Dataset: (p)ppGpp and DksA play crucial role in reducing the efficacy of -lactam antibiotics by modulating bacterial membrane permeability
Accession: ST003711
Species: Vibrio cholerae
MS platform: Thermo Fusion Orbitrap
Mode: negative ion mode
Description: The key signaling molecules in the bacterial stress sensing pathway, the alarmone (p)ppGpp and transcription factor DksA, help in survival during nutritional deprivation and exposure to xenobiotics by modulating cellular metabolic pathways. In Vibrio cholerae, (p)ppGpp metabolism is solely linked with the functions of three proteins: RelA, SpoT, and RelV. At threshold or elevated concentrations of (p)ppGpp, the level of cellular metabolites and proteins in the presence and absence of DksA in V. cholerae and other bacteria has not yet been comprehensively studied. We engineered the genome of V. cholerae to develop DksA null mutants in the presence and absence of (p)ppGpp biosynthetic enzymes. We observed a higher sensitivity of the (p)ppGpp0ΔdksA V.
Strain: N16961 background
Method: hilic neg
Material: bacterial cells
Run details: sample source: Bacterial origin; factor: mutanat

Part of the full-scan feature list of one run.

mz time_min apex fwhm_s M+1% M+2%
98.9667 18.17 5.1e4 16 - -
254.9680 18.17 2.0e4 752 - -
428.8569 18.17 4.9e3 235 - -
410.9100 18.20 4.8e3 118 - -
624.7467 18.20 4.6e3 25 - -
96.0089 18.22 6.8e3 60 - -
220.1469 18.25 2.4e4 160 - -
84.0089 18.25 1.1e4 92 - -
312.9327 18.25 7.6e3 90 - -
101.0242 18.28 4.4e4 19 - -
114.0559 18.28 5.0e3 155 - -
129.0556 18.31 3.5e4 23 - -
103.0035 18.31 6.5e3 47 - -
400.7579 18.31 4.8e3 35 - -
116.9723 18.34 5.1e4 18 - -
98.9667 18.34 4.5e4 11 - -
473.2186 18.37 5.5e3 83 - -
72.0089 18.37 4.6e3 56 - -
376.9637 18.37 4.5e3 60 - -
172.1059 18.40 5.4e3 104 - -
492.8555 18.40 4.6e3 40 - -
108.9018 18.43 5.2e4 21 - -
127.0011 18.43 3.1e4 7 - -
416.8413 18.43 4.6e3 72 - -
506.8887 18.46 8.4e3 65 - -
75.0086 18.49 4.9e4 95 - -
72.9929 18.49 1.3e4 186 - -
159.9922 18.49 6.2e3 99 - -
111.0086 18.49 4.6e3 104 - -
142.0508 18.52 8.0e3 99 - -
171.0661 18.52 7.9e3 108 - -
101.0242 18.55 4.5e4 12 - -
98.0246 18.55 2.9e4 76 - -
328.9007 18.58 1.1e4 428 - -
442.8259 18.58 6.2e3 151 - -
187.0098 18.58 6.0e3 35 - -
173.0818 18.58 5.5e3 78 - -
173.9574 18.58 4.6e3 18 - -
532.8420 18.58 4.5e3 28 - -
98.9667 18.61 4.9e4 25 - -
